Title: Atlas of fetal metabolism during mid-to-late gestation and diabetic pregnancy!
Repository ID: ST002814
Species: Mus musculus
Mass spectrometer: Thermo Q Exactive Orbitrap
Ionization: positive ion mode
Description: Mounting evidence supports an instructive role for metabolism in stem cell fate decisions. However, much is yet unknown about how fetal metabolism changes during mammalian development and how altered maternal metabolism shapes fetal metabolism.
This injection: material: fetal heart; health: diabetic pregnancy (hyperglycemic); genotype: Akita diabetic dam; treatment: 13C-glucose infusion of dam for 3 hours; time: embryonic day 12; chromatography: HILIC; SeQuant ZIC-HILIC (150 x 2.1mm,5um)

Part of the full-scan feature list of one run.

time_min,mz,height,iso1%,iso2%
22.87,432.2372,1.2e5,26,-
22.87,290.2684,1.1e5,17,-
22.87,212.0864,8.7e4,-,-
22.87,212.1053,8.2e4,-,-
22.87,447.9139,7.9e4,-,-
22.87,415.2106,7.4e4,26,-
22.87,258.2423,6.5e4,-,-
22.87,449.9110,6.3e4,-,-
22.87,327.0074,5.5e4,-,-
22.87,329.0043,5.4e4,-,-
22.87,205.0858,5.3e4,-,-
22.87,332.2788,4.5e4,-,-
22.87,315.2524,4.5e4,-,-
22.87,406.2215,4.3e4,27,-
22.87,212.1320,4.0e4,-,-
22.87,318.2996,3.8e4,-,-
22.87,288.2527,3.7e4,-,-
22.87,223.0961,3.7e4,-,-
22.87,376.3414,3.3e4,-,-
22.87,353.2656,2.8e4,-,-
22.87,258.2059,2.7e4,-,-
22.87,196.0803,2.3e4,-,-
22.87,313.1895,2.2e4,-,-
22.87,212.1181,2.1e4,-,-
22.87,249.1849,2.1e4,-,-
22.87,316.2838,2.0e4,-,-
22.87,161.0959,2.0e4,-,-
22.87,306.2997,1.8e4,-,-
22.87,240.1956,1.8e4,-,-
22.87,267.2059,1.8e4,-,-
22.87,163.0751,1.7e4,-,-
22.87,246.1960,1.6e4,-,-
22.87,166.0861,1.6e4,-,-
22.87,255.2315,1.6e4,-,-
22.87,331.0015,1.6e4,-,-
22.87,262.2374,1.5e4,-,-
22.87,450.0099,1.5e4,-,-
22.87,351.9366,1.5e4,-,-
22.87,232.1903,1.4e4,-,-
22.87,388.2110,1.4e4,-,-
22.87,424.3624,1.4e4,-,-
22.87,346.3308,1.3e4,-,-
22.87,237.1848,1.3e4,-,-
22.87,201.1593,1.3e4,-,-
22.87,126.0526,1.2e4,-,-
22.87,418.8922,1.2e4,-,-
22.87,174.1488,1.2e4,-,-
22.87,241.2160,1.2e4,-,-
22.87,239.1277,1.1e4,-,-
22.87,389.1108,1.1e4,-,-
22.87,287.2212,1.1e4,-,-
22.87,344.3154,1.1e4,-,-
22.87,374.9027,9.9e3,-,-
22.87,187.1438,7.5e3,-,-
22.92,238.1797,1.3e5,15,-
22.92,383.2168,1.2e5,20,-
22.92,278.2110,1.1e5,19,-
22.92,158.1538,8.0e4,-,-
22.92,272.2579,6.9e4,-,-
22.92,430.8873,6.8e4,-,-
22.92,250.1798,6.8e4,18,-
22.92,256.2266,6.6e4,-,-
22.92,200.1643,6.5e4,-,-
22.92,680.4790,6.4e4,46,-
22.92,432.8844,5.8e4,-,-
22.92,295.2375,5.5e4,-,-
22.92,330.1692,4.8e4,25,-
22.92,190.0496,4.6e4,-,-
22.92,445.9168,4.4e4,-,-
22.92,381.2966,4.1e4,-,-
22.92,244.2266,4.1e4,-,-
22.92,214.1798,4.0e4,-,-
22.92,300.2890,3.9e4,-,-
22.92,405.1988,3.8e4,-,-
22.92,186.1851,3.8e4,-,-
22.92,428.8902,3.3e4,-,-
22.92,212.0524,3.2e4,-,-
22.92,330.2168,3.1e4,-,-
22.92,423.2482,2.9e4,-,-
22.92,212.0743,2.9e4,-,-
22.92,297.1592,2.9e4,-,-
22.92,211.1692,2.9e4,-,-
22.92,222.1487,2.7e4,-,-
22.92,451.9080,2.6e4,-,-
22.92,216.1956,2.5e4,-,-
22.92,210.1853,2.5e4,-,-
22.92,297.9596,2.4e4,-,-
22.92,286.2736,2.4e4,-,-
22.92,231.1161,2.4e4,-,-
22.92,198.1852,2.3e4,-,-
22.92,434.8810,2.3e4,-,-
22.92,242.2109,2.2e4,-,-
22.92,193.1585,2.1e4,-,-
22.92,212.1114,2.0e4,-,-
22.92,227.2116,1.9e4,-,-
22.92,226.1797,1.9e4,-,-
22.92,177.1271,1.8e4,-,-
22.92,310.2005,1.8e4,-,-
22.92,208.1693,1.7e4,-,-
22.92,348.3099,1.6e4,-,-
22.92,230.2108,1.5e4,-,-
22.92,270.2787,1.5e4,-,-
22.92,201.1849,1.4e4,-,-
22.92,91.0543,1.4e4,-,-
22.92,336.1800,1.4e4,-,-
22.92,212.1215,1.3e4,-,-
22.92,234.1849,1.3e4,-,-
22.92,284.1964,1.2e4,-,-
22.92,182.1173,1.2e4,-,-
22.92,253.1907,1.2e4,-,-
22.92,254.2111,1.1e4,-,-
22.92,359.3145,1.1e4,-,-
22.92,331.2008,1.1e4,-,-
22.92,364.3414,1.1e4,-,-
22.92,251.1272,1.0e4,-,-
22.92,545.9972,1.0e4,-,-
22.92,297.2894,9.7e3,-,-
22.92,147.0802,9.7e3,-,-
22.92,316.1876,9.1e3,-,-
22.92,216.1593,9.0e3,-,-
22.92,135.1168,8.2e3,-,-
22.92,252.0247,8.1e3,-,-
22.98,237.1957,2.2e5,15,-
22.98,256.2630,1.2e5,16,-
22.98,117.0700,1.1e5,-,-
22.98,355.3675,8.3e4,22,-
22.98,228.2319,8.1e4,14,-
22.98,249.1957,8.1e4,-,-
22.98,236.0729,6.9e4,-,-
22.98,310.3097,5.4e4,-,-
22.98,200.2008,4.8e4,-,-
22.98,336.3253,4.5e4,-,-
22.98,220.1692,4.2e4,-,-
22.98,214.2163,3.0e4,-,-
22.98,242.2472,2.8e4,-,-
22.98,284.2943,2.6e4,-,-
22.98,353.2062,2.5e4,-,-
22.98,251.1750,2.5e4,-,-
22.98,261.1591,2.2e4,-,-
22.98,180.1016,2.1e4,-,-
22.98,230.1172,2.0e4,-,-
22.98,340.0405,1.9e4,-,-
22.98,165.1021,1.7e4,-,-
22.98,225.1956,1.7e4,-,-
22.98,240.1704,1.6e4,-,-
22.98,241.0853,1.6e4,-,-
22.98,362.0224,1.6e4,-,-
22.98,299.3049,1.6e4,-,-
22.98,144.1382,1.5e4,-,-
22.98,154.1225,1.4e4,-,-
22.98,286.2008,1.4e4,-,-
22.98,247.1801,1.4e4,-,-
22.98,194.1537,1.3e4,-,-
22.98,663.4520,1.3e4,-,-
22.98,257.2218,1.3e4,-,-
22.98,156.1382,1.2e4,-,-
22.98,146.1174,1.2e4,-,-
22.98,170.1538,1.1e4,-,-
22.98,229.1797,1.1e4,-,-
22.98,119.0857,9.6e3,-,-
22.98,234.0892,8.6e3,-,-
22.98,424.0226,7.7e3,-,-
23.03,169.1333,7.7e4,-,-
23.03,181.1333,7.5e4,-,-
23.03,172.1694,5.1e4,-,-
23.03,151.0865,3.9e4,-,-
23.03,190.9571,3.1e4,-,-
23.03,188.9575,3.0e4,-,-
23.03,433.3563,1.8e4,-,-
23.03,162.0912,1.8e4,-,-
23.03,236.2006,1.6e4,-,-
23.03,647.4577,1.6e4,-,-
23.03,226.1222,1.5e4,-,-
23.03,145.9853,1.0e4,-,-
23.09,220.1327,1.0e5,12,-
23.09,202.1225,8.1e4,-,-
23.09,181.1696,2.0e4,-,-
23.09,195.1854,1.6e4,-,-
23.09,245.2008,1.3e4,-,-
23.09,261.1955,1.3e4,-,-
23.15,246.2422,2.2e5,14,-
23.15,274.2733,1.2e5,16,-
23.15,158.0962,2.9e4,-,-
23.15,226.1587,2.0e4,-,-
23.15,195.1128,1.5e4,-,-
23.15,313.3203,1.1e4,-,-
23.21,218.2110,7.2e4,11,-
23.21,122.0601,4.6e4,-,-
23.21,144.0806,1.4e4,-,-
23.21,219.1488,7.9e3,-,-
23.21,116.1071,5.3e3,-,-
23.27,184.1693,1.6e4,-,-
23.27,198.0547,8.5e3,-,-
23.27,181.9968,7.2e3,-,-
23.27,147.0550,6.3e3,-,-
23.32,138.0660,1.8e4,-,-
23.32,164.9704,7.9e3,-,-
23.32,642.6012,6.9e3,-,-
23.32,420.0212,5.9e3,-,-
23.32,319.0535,4.9e3,-,-
23.38,212.0531,1.1e4,-,-
23.38,224.9075,4.8e3,-,-
23.38,129.0909,4.8e3,-,-
23.44,208.9343,1.8e4,-,-
23.44,230.9161,9.2e3,-,-
23.44,136.1119,7.3e3,-,-
23.44,194.1287,4.9e3,-,-
23.44,224.0909,4.6e3,-,-
23.44,177.0854,4.2e3,-,-
23.50,212.1261,2.1e4,-,-
23.50,270.3146,8.1e3,-,-
23.50,298.3460,6.3e3,-,-
23.56,202.9633,9.2e3,-,-
23.56,151.0323,7.1e3,-,-
23.56,330.2163,3.9e3,-,-
23.56,127.0753,3.9e3,-,-
23.56,134.0808,3.8e3,-,-
23.56,210.0718,3.6e3,-,-
23.62,180.9814,1.5e4,-,-
23.62,171.0533,6.8e3,-,-
23.62,184.0727,4.6e3,-,-
23.62,183.0173,4.5e3,-,-
23.62,208.1544,3.5e3,-,-
23.68,281.2659,7.3e3,-,-
23.68,188.9478,5.7e3,-,-
23.68,209.0125,4.8e3,-,-
23.74,170.9971,5.1e3,-,-
23.74,199.1326,4.0e3,-,-
23.74,213.1952,3.9e3,-,-
23.74,196.1255,3.8e3,-,-
23.80,193.0017,8.4e4,7,37
23.80,242.2835,2.4e4,18,-
23.80,214.2524,2.0e4,-,-
23.80,371.0283,1.4e4,-,-
23.80,198.0080,5.7e3,-,-
23.80,196.9948,4.3e3,-,-
23.86,178.9859,3.6e4,-,-
23.86,214.9832,1.8e4,-,-
23.86,210.9299,7.3e3,-,-
23.86,366.0729,5.6e3,-,-
23.86,211.1435,4.6e3,-,-
23.92,373.0237,6.4e3,-,-
23.92,166.1435,3.9e3,-,-
23.98,200.9678,2.4e4,-,-
23.98,186.9522,1.6e4,-,-
23.98,207.0173,1.2e4,-,-
23.98,212.0245,5.1e3,-,-
23.98,181.0142,4.0e3,-,-
24.04,196.0126,1.1e4,-,-
24.04,216.9789,7.5e3,-,-
24.04,239.1283,4.8e3,-,-
24.04,157.1334,4.2e3,-,-
24.04,185.1281,4.1e3,-,-
24.10,169.0017,1.0e4,-,-
24.10,344.2264,3.9e3,-,-
24.10,195.1375,3.4e3,-,-
24.22,244.2627,5.1e3,-,-
24.28,361.1744,4.2e3,-,-
24.28,316.1611,3.5e3,-,-
24.34,210.0281,1.1e4,-,-
24.40,323.1691,4.0e3,-,-
24.40,361.2109,3.6e3,-,-
24.46,366.2097,5.9e3,-,-
24.46,322.0358,5.6e3,-,-
24.46,229.1796,3.7e3,-,-
24.52,198.1487,4.8e3,-,-
24.52,241.2158,4.2e3,-,-
24.52,135.0803,3.7e3,-,-
24.52,327.1694,3.7e3,-,-
24.57,171.0536,1.0e4,-,-
24.57,212.0714,9.9e3,-,-
24.57,135.1167,5.8e3,-,-
24.63,212.0594,2.7e4,-,-
24.63,194.1538,7.3e3,-,-
24.63,123.1168,3.7e3,-,-
24.75,298.2734,4.7e3,-,-
24.75,199.0965,3.9e3,-,-
24.81,316.0680,4.6e3,-,-
24.87,231.1586,4.8e3,-,-
24.87,193.1431,4.7e3,-,-
24.87,243.1947,4.6e3,-,-
24.87,268.1535,4.2e3,-,-
24.92,171.1193,6.6e3,-,-
24.92,324.1432,4.5e3,-,-
24.92,247.2262,4.1e3,-,-
24.92,241.1791,3.8e3,-,-
24.99,434.0375,7.5e3,-,-
24.99,171.0868,7.3e3,-,-
24.99,211.1436,5.1e3,-,-
24.99,285.1798,4.4e3,-,-
24.99,269.2103,4.0e3,-,-
25.04,150.0265,4.5e3,-,-
25.04,190.1161,4.1e3,-,-
25.04,251.1269,4.0e3,-,-
25.10,224.0910,4.4e3,-,-
25.10,208.1908,4.2e3,-,-
25.10,211.0963,4.2e3,-,-
25.16,212.1303,3.1e4,-,-
25.16,171.1724,1.0e4,-,-
25.16,171.1039,5.4e3,-,-
25.16,138.0912,4.5e3,-,-
25.16,245.2103,4.5e3,-,-
25.16,241.2159,4.2e3,-,-
25.22,212.1772,3.0e4,-,-
25.22,234.1714,4.8e3,-,-
25.22,199.1325,4.4e3,-,-
25.28,223.1686,4.8e3,-,-
25.28,238.1993,4.0e3,-,-
25.34,212.0103,2.3e4,-,-
25.34,316.0682,4.7e3,-,-
25.34,212.0245,4.3e3,-,-
25.34,180.1128,4.1e3,-,-
25.40,230.2474,5.2e4,16,-
25.40,332.3303,5.8e3,-,-
25.40,209.1531,4.6e3,-,-
25.40,361.2111,3.6e3,-,-
25.46,341.2173,7.1e3,-,-
25.46,134.0809,4.8e3,-,-
25.46,103.0869,4.4e3,-,-
25.46,127.0753,3.8e3,-,-
25.52,268.1536,4.1e3,-,-
25.52,333.1886,3.9e3,-,-
25.52,166.1435,3.7e3,-,-
25.57,171.1049,7.7e3,-,-
25.57,116.1071,4.3e3,-,-
25.57,380.3360,4.2e3,-,-
25.63,304.2991,2.0e4,25,-
25.63,219.1951,5.8e3,-,-
25.69,212.1795,1.5e4,-,-
25.69,171.1201,7.7e3,-,-
25.69,243.1950,4.8e3,-,-
25.75,212.1179,9.4e3,-,-
25.75,201.1481,4.5e3,-,-
25.80,416.0268,5.4e3,-,-
25.80,79.0295,5.2e3,-,-
25.86,202.2162,2.4e4,-,-
25.86,234.0891,6.4e3,-,-
25.92,212.1362,1.5e4,-,-
25.92,211.0669,4.7e3,-,-
25.92,205.1432,3.9e3,-,-
25.92,125.0961,3.8e3,-,-
25.97,194.1538,5.7e3,-,-
25.97,138.0912,4.6e3,-,-
25.97,89.0714,4.3e3,-,-
25.97,110.0602,4.2e3,-,-
25.97,242.2834,4.1e3,-,-
25.97,143.0701,3.9e3,-,-
25.97,147.1126,3.7e3,-,-
26.03,171.0896,8.1e3,-,-
26.03,490.9789,6.2e3,-,-
26.03,371.3147,4.2e3,-,-
26.03,241.2159,4.1e3,-,-
26.15,228.2680,7.5e3,-,-
26.15,468.3880,4.9e3,-,-
26.15,155.0813,4.3e3,-,-
26.21,280.1535,4.5e3,-,-
26.21,208.0012,4.4e3,-,-
26.21,204.0861,3.8e3,-,-
26.26,212.1277,4.4e4,-,-
26.26,380.3357,5.0e3,-,-
26.32,234.0890,6.9e3,-,-
26.32,187.2246,5.6e3,-,-
26.32,298.2735,5.0e3,-,-
26.32,141.0656,4.3e3,-,-
26.38,193.1585,3.8e3,-,-
26.38,184.0966,3.7e3,-,-
26.44,213.1954,5.6e3,-,-
26.44,290.0336,4.3e3,-,-
26.44,139.0864,4.2e3,-,-
26.44,199.1326,4.1e3,-,-
26.44,193.1432,4.0e3,-,-
26.50,224.0910,4.7e3,-,-
26.50,211.0963,4.2e3,-,-
26.50,199.0964,4.2e3,-,-
26.50,306.2993,4.1e3,-,-
26.55,212.1384,1.2e4,-,-
26.55,166.1436,4.7e3,-,-
26.55,185.1282,4.7e3,-,-
26.61,234.0883,7.0e3,-,-
26.67,171.1721,7.1e3,-,-
26.67,656.2515,4.0e3,-,-
26.72,186.2214,4.1e4,-,-
26.72,158.1901,3.4e4,-,-
26.72,200.2369,9.2e3,-,-
26.72,214.2163,7.5e3,-,-
26.72,232.1904,4.6e3,-,-
26.72,208.1544,4.4e3,-,-
26.72,250.1048,3.7e3,-,-
26.78,212.0544,7.8e3,-,-
26.78,214.2524,5.3e3,-,-
26.84,219.1952,4.5e3,-,-
26.90,171.1201,8.4e3,-,-
26.90,171.1065,7.2e3,-,-
26.90,234.1166,6.6e3,-,-
26.90,195.1378,3.8e3,-,-
26.96,139.0864,4.0e3,-,-
27.01,212.0582,3.2e4,-,-
27.01,299.1595,4.9e3,-,-
27.01,187.1438,4.4e3,-,-
27.01,333.1886,4.0e3,-,-
